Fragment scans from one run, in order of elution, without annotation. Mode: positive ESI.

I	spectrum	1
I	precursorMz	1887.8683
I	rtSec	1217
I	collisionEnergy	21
1217.3346:90%
1120.7655:93%
951.5702:93%
536.7561:83%
467.8340:87%
441.9019:81%
351.5119:83%
292.4795:87%
240.5675:95%
235.3000:100%

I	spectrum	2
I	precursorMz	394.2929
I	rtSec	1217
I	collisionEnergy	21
366.3409:31%
290.3090:31%
209.1173:100%
152.0311:43%
150.0265:45%
149.0231:53%
126.9799:33%
85.1008:35%
80.0527:32%
75.8941:40%

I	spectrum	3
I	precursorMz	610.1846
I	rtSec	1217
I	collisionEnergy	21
610.1838:100%
537.5362:29%
355.0702:85%
351.3327:13%
239.0954:15%
202.0653:21%
181.9874:12%
127.8500:12%
74.0965:18%
71.9852:14%

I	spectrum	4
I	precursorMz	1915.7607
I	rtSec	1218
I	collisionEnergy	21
1844.2489:52%
1446.1177:100%
408.2419:49%
386.3304:56%
356.0553:52%
188.4870:57%
162.2069:49%

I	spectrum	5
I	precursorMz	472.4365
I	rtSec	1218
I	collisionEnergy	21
123.9262:32%
102.1278:100%
97.0980:32%
72.0018:29%

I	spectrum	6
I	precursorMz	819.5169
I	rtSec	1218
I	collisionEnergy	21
803.0228:83%
487.0096:73%
427.8668:85%
280.3216:79%
257.0681:83%
236.8834:75%
216.1660:65%
156.1744:100%
154.9245:76%
94.9063:65%

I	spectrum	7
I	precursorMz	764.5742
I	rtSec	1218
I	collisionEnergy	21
764.5734:35%
102.1276:100%

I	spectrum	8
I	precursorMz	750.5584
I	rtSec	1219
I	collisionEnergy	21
750.5577:60%
88.1120:100%

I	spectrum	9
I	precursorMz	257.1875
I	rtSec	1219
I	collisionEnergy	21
257.1875:100%
196.0049:1%
195.0129:2%
194.0090:1%
191.2341:1%
130.9821:1%
125.1071:1%
107.0370:1%

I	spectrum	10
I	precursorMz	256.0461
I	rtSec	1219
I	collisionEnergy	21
256.0461:100%
194.0094:56%
125.1072:11%

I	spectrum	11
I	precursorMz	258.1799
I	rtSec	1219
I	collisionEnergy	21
258.1791:100%
196.0042:9%
159.0786:3%
139.1343:3%
119.0346:3%
117.9904:3%
87.8877:3%
76.0027:3%

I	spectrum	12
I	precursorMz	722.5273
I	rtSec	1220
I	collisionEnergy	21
722.5260:100%
682.2279:3%
674.0056:3%
663.4534:31%
624.7374:2%
607.3902:34%
584.8236:3%
551.3279:21%
495.2653:8%
251.0263:3%

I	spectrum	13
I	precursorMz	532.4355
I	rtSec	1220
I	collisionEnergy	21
430.4784:24%
381.9779:20%
330.2850:21%
252.8666:19%
237.1923:21%
196.7775:22%
142.1227:100%
137.0932:20%
132.1416:21%

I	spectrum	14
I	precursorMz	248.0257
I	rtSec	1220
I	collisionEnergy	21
248.0255:100%
203.0858:23%
174.9728:18%
145.9963:4%
131.9673:6%
99.0551:6%
79.9265:4%

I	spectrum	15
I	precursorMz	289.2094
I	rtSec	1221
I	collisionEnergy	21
221.1823:12%
121.1568:11%
88.1121:100%
59.0396:12%
57.0512:13%
56.9357:11%
50.9374:11%

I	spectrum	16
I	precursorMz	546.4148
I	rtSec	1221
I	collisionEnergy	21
511.4209:28%
270.9863:29%
223.8064:26%
217.8937:26%
156.1382:100%
79.9547:27%

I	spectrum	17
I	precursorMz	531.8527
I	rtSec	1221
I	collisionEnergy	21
468.9604:37%
367.7765:38%
274.2716:40%
274.0537:42%
142.1224:100%
131.0866:38%
126.0032:39%
82.0881:41%
78.9574:40%

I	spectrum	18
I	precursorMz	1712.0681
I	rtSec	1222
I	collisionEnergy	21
1669.6627:100%
1243.1510:81%
1166.7919:75%
865.0332:94%
445.2150:81%
343.5371:85%
294.4741:89%
196.2494:60%
150.2985:76%

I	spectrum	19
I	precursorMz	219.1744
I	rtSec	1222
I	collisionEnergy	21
219.1741:100%
193.0614:2%
151.9978:2%
128.0561:2%
67.9810:2%

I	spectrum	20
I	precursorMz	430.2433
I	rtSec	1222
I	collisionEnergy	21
430.2426:86%
234.9607:9%
158.9639:100%
124.8289:9%
60.0809:35%

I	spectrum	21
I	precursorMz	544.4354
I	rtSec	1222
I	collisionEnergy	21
459.7527:90%
227.0832:92%
177.8502:68%
167.9933:100%
158.9642:78%
61.0075:72%

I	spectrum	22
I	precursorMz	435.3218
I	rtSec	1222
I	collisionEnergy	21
435.3260:100%
310.0470:39%
276.1433:43%
120.0388:38%

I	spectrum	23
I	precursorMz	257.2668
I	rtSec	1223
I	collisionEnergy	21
257.2669:100%
208.8292:1%
195.0127:3%
183.7908:1%
147.8837:1%
89.9263:1%
82.9074:1%
73.0661:1%

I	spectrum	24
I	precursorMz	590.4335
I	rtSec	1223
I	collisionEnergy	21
590.4329:41%
579.6720:15%
569.7429:16%
533.3056:23%
330.8446:35%
306.2313:15%
238.0487:15%
113.0248:16%
102.1276:100%
88.0189:16%

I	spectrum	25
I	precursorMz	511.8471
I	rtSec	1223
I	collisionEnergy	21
469.7998:100%
315.2755:77%
200.0956:73%
181.1612:69%
131.0534:73%
124.8649:70%
106.1226:87%
78.9233:75%

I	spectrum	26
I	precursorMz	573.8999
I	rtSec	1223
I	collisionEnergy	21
465.4896:89%
341.7755:100%
222.8270:82%
199.9430:81%
170.9915:87%

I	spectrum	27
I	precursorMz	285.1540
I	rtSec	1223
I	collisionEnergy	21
285.1541:100%
263.3058:7%
243.1074:84%
241.0909:18%
215.7632:7%
201.0602:31%
199.0442:10%
184.0782:7%
159.0129:56%
116.9661:30%

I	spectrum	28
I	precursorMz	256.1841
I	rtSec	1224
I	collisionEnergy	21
256.1840:100%
194.0092:4%
157.0793:1%

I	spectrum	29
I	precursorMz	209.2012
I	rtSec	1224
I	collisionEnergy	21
209.2010:100%
149.0233:4%

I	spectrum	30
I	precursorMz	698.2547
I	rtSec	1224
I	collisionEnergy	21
698.2551:100%
641.8539:35%
588.3677:38%
369.1223:58%
318.7236:33%
295.1041:50%
239.0954:45%
221.0845:43%
182.2251:44%
102.1279:43%

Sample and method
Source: Homo sapiens; human cytomegalovirus
Instrument: Thermo Orbitrap Exploris 240
Study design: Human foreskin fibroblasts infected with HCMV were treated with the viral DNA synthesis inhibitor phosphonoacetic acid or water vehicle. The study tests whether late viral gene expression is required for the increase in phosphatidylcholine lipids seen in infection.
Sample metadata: treatment: HCMV infection with phosphonoacetic acid; method: positive mode, reversed phase C18; material: cultured primary fibroblast cells; strain: primary human foreskin fibroblasts (HFF); dose: 100 ug/mL; time: 72 hours post infection
Study: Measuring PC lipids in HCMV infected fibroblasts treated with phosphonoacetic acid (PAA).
